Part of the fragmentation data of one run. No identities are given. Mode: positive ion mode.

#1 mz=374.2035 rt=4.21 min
103.0265=132
107.0221=90
131.0247=106
168.0598=31
226.1430=662
227.1463=111
374.2035=1000

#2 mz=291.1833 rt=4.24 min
79.0246=98
81.0400=103
88.0461=128
91.0256=169
93.0420=136
95.0208=194
105.0431=229
107.0223=504
107.0585=119
109.0018=110
117.0435=155
119.0602=133
121.0396=178
123.0194=131
124.0623=201
131.0610=122
133.0412=116
133.0770=189
143.0614=125
145.0795=139
147.0569=132
147.0931=112
149.0746=183
151.0885=201
161.0750=157
165.0705=169
175.0906=260
177.0707=148
177.1069=203
193.1031=203
242.2331=1000
243.2352=170
245.1754=626
246.1797=115
289.1682=109
291.1832=186

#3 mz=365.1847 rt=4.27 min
99.0530=40
105.0433=43
109.0738=68
123.0549=47
124.0529=93
135.0549=45
150.0333=161
155.0850=56
193.1025=52
197.0605=42
207.0839=44
219.0830=242
222.1322=129
225.0650=70
240.1427=274
243.0773=50
248.1131=110
249.0931=72
250.1296=57
252.1457=150
266.1232=64
267.0492=140
269.1723=71
277.0924=174
295.0504=50
311.1917=49
322.2277=253
323.0468=50
323.2274=44
331.1783=195
332.1812=41
347.1427=185
350.2255=93
351.0418=1000
363.2063=90
363.2468=59

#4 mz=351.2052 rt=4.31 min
81.0401=43
83.0565=24
91.0266=19
98.0691=21
103.0265=35
105.0427=23
107.0236=27
107.0584=25
138.0310=23
147.0947=27
149.0734=28
159.0952=19
161.1097=24
183.0968=21
201.1483=25
206.1353=18
206.1732=65
209.0327=40
211.0771=113
227.0449=79
227.1210=28
228.0456=38
233.1032=24
236.1491=30
238.1388=19
245.0559=93
245.1712=22
246.0583=20
263.0676=44
306.0656=119
307.0660=35
309.0527=44
334.0606=69
334.2253=26
349.1892=89
351.2045=1000

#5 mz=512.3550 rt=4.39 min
144.0787=46
236.1339=784
237.1371=102
494.3438=142
495.3474=50
496.3585=55
512.3552=1000

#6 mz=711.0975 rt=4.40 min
227.0411=42
245.0544=58
327.0398=283
328.0435=216
329.0456=121
347.0454=56
347.1749=71
349.0244=117
351.2048=120
365.0542=71
367.0335=1000
368.0370=221
379.2012=82
381.2163=81
385.0442=76

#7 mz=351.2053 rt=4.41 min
79.0250=11
81.0400=16
83.0548=9
95.0564=8
117.0450=7
131.0607=8
155.0152=8
173.0088=7
185.0289=13
191.0201=25
199.0960=9
203.0401=9
209.0317=54
209.0595=23
210.0348=14
211.0766=166
212.0789=14
227.0430=123
228.0475=35
231.0355=10
239.0719=9
245.0547=129
246.0582=40
247.0570=11
249.0501=9
263.0668=41
264.0691=24
316.2193=8
334.2285=13
349.1886=47
351.2051=1000

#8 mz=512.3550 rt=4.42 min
144.0791=55
227.0433=54
236.1340=917
237.1376=107
245.0551=88
263.0670=39
478.3488=43
494.3441=140
495.3481=45
496.3594=270
497.3636=65
512.3555=1000

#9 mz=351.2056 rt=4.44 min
309.0652=680
337.0612=1000
351.2058=138

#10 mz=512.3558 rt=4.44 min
144.0789=34
188.0516=57
236.1341=722
237.1374=81
308.2115=51
326.2225=81
494.3441=130
495.2830=41
495.3475=43
496.3592=57
512.3558=1000

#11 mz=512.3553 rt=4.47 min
144.0793=51
236.1339=1000
237.1375=121
394.2882=59
494.3439=129
512.3555=991

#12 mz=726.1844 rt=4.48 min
337.0618=235
338.0632=49
355.0726=1000
356.0763=208
377.0556=973
378.0588=42

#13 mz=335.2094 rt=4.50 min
95.0579=44
105.0401=26
107.0591=42
109.0735=32
119.0584=44
121.0752=28
123.0898=45
131.0617=40
145.0773=26
147.0605=34
147.0931=26
149.0727=33
151.0160=35
155.0621=34
157.0786=40
171.0940=26
173.1100=33
176.1225=198
207.0816=55
221.0423=27
234.2024=42
235.0617=28
238.0429=39
249.0413=33
263.0566=30
266.0438=48
271.1924=47
281.0722=38
291.0562=30
292.0582=73
294.0391=92
295.0436=26
309.0643=318
310.0659=45
333.1938=520
335.2089=1000

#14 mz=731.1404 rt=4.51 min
233.0992=180
291.1075=46
309.1944=61
313.1642=61
325.1903=159
327.0438=54
327.0757=214
331.1799=108
337.0613=314
338.0645=63
347.1732=265
348.1777=44
349.1893=1000
350.1929=158
354.1957=87
355.0726=688
356.0765=131
365.2217=45
377.0554=541
378.0590=106
379.2008=548
380.2051=63
386.2225=43
387.1002=64
387.2083=54
404.2337=661
405.2361=152
407.2338=42

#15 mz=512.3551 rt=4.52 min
144.0786=46
236.1339=1000
237.1370=105
339.2184=58
394.2888=45
494.3443=110
496.3597=159
512.3553=781

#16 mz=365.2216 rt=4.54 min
105.0427=51
122.0697=80
132.0560=65
133.0778=57
135.0547=46
149.0607=54
150.0692=44
178.0683=138
188.1262=46
220.1520=77
234.1322=40
241.1402=140
250.1302=77
331.1781=55
332.2129=88
363.2066=1000
365.2213=170

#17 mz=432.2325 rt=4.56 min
91.0254=55
107.0586=286
111.0175=45
119.0601=1000
120.0633=115
129.0304=75
135.0566=670
136.0594=64

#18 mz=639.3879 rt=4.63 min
331.1783=1000
332.1815=178
335.2097=274
337.2635=46

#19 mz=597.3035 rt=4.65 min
95.0578=58
98.9561=61
154.9883=177
261.0244=40
263.2234=65
335.0636=48
337.2643=1000
338.2681=241

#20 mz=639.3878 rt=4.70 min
122.0350=66
140.0477=56
152.0485=132
188.0728=265
206.0847=60
220.0205=68
291.1837=52
294.0618=51
331.1783=1000
332.1815=168
337.2645=717
338.2676=160
538.2902=128
556.3020=307
557.3049=93
586.3134=44
604.3242=63

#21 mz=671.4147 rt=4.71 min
291.1837=56
331.1781=309
332.1809=64
335.2097=154
360.2064=47
363.2061=1000
364.2094=181
365.2205=70

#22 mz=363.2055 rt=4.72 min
313.1659=78
314.1693=19
331.1776=176
332.1790=25
363.2056=1000

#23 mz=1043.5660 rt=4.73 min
88.0101=46
106.0231=116
154.9887=86
173.0009=44
245.2120=41
260.0393=61
263.2237=178
337.2646=1000
338.2677=224
350.2602=85
417.2343=149
504.2691=230
505.2726=61
522.2804=611
523.2833=169

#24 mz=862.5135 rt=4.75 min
88.0104=45
106.0226=69
154.9885=73
173.0001=49
260.0385=46
263.2229=126
337.2644=1000
338.2678=216
350.2591=86
417.2336=62
504.2690=74
505.1778=108
506.1867=48
522.2786=155
523.2858=47

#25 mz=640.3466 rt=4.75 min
122.0350=90
140.0470=117
152.0479=56
170.0606=44
188.0728=292
206.0848=66
220.0204=100
294.0624=83
331.1785=176
333.1938=583
334.1970=89
337.2642=1000
338.2672=246
538.2914=167
539.2949=51
556.3010=349
557.3054=115
586.3130=49

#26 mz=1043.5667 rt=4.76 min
106.0230=44
263.2229=71
337.2640=1000
338.2673=200
350.2621=40
417.2348=41
478.2904=107
504.2680=67
522.2798=165
523.2841=42

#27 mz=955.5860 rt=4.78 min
104.0795=46
146.9587=68
184.0538=1000
185.0576=54
337.2646=459
338.2668=118
483.2426=202
484.2488=56
520.3372=573
521.3419=130
539.3096=189
539.8104=113
540.3131=44
542.3199=518
543.3257=201
544.3251=45
798.9844=174
799.4832=130
799.9869=73

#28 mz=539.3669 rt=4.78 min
86.0671=107
102.0277=61
104.0796=72
146.9591=1000
154.1371=81
168.1537=45
184.0542=56
208.1524=124
210.1677=40
222.1694=80
240.0848=87
293.2470=80
313.2381=50
337.2640=823
338.2672=147
339.2557=66
359.2465=73
367.2508=842
368.2543=224
483.2441=677
484.2470=112

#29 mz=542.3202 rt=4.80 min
86.0670=70
142.0995=42
146.9592=612
154.1371=210
184.0542=43
208.1524=285
209.1561=46
210.1681=99
222.1696=87
268.1776=79
291.1832=43
293.2466=125
295.2635=59
313.2382=50
337.2644=420
338.2679=112
339.2559=86
359.2470=54
367.2512=1000
368.2543=335
369.2579=53
380.2729=48
483.2443=336
484.2479=102
542.3190=130

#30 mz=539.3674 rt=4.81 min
146.9592=160
154.1372=200
208.1524=259
209.1557=44
210.1681=88
222.1694=85
268.1774=74
293.2465=119
295.2631=58
313.2381=52
337.2641=130
339.2557=89
367.2510=1000
368.2545=252
380.2727=51
483.2441=79

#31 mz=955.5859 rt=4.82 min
216.0467=50
263.2238=47
306.2684=60
337.2646=924
338.2679=203
417.2347=53
460.2782=306
461.2816=82
478.2895=1000
479.2924=331
480.2949=52

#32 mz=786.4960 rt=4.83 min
216.0466=51
263.2232=49
306.2683=72
337.2645=1000
338.2677=225
460.2778=180
461.2812=44
478.2892=580
479.2925=143

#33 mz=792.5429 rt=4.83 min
216.0463=60
263.2236=49
306.2684=82
337.2646=1000
338.2681=442
339.2712=67
460.2778=155
461.2819=84
478.2891=449
479.2923=258
480.2956=54

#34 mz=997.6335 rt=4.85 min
104.0799=94
184.0542=182
502.3264=50
520.3376=1000
521.3408=275
522.3437=56

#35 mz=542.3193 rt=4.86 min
86.0671=47
104.0798=325
146.9590=190
337.2644=124
483.2444=1000
484.2480=282
485.2509=43
542.3195=133

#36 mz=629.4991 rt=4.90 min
95.0573=50
121.0767=49
141.1043=82
155.1215=43
166.0656=51
187.0927=58
203.0354=72
233.2103=56
251.2232=60
261.2065=79
279.2193=211
280.2214=42
293.0775=62
315.1852=104
317.2001=134
319.2141=107
333.1932=84
465.2780=139
627.3356=1000

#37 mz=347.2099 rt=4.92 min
147.0564=52
151.0146=46
203.0165=46
234.0714=50
243.0494=138
264.1136=48
267.0546=72
271.0469=262
272.0467=42
299.0435=577
300.0485=104
317.0540=48
327.0390=1000
328.0411=87
329.0486=46
329.2268=49
345.1570=313
345.2282=105

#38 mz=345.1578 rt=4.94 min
79.0233=36
81.0396=59
83.0558=30
93.0411=27
95.0578=87
107.0230=23
107.0585=95
109.0776=60
111.0552=31
121.0744=25
123.0898=24
125.0720=85
133.0777=43
137.0732=51
139.0511=25
147.0604=24
151.0894=43
153.0710=60
155.0827=27
163.0893=38
171.0782=48
175.0525=24
175.0901=23
179.0872=30
243.0482=31
257.1756=27
271.0476=124
272.0505=27
299.0432=147
300.0474=33
317.0529=27
325.0566=31
327.0385=389
328.0435=34
343.2157=135
345.1573=1000

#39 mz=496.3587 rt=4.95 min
95.0580=42
98.0679=44
109.0743=57
135.0935=40
136.0883=65
182.0972=47
184.0539=106
200.1102=202
201.1124=47
212.1843=127
233.2100=94
236.1338=209
337.2628=41
376.2759=44
391.2749=166
407.2701=1000
408.2734=262
478.3510=45
479.2743=51
493.3217=41
494.3403=243
496.3589=243

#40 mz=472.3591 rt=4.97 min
144.0791=55
236.1340=1000
237.1376=128
454.3477=168
455.3513=56
472.3593=804

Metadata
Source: Cortinarius californicus
Mass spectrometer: impact HD
Material: mushroom fruiting body tissue
Extract: methanol
Setting: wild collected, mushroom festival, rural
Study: Mount Pisgah Mushrooms 2019 Samples
Keywords: Mushrooms, Mount Pisgah
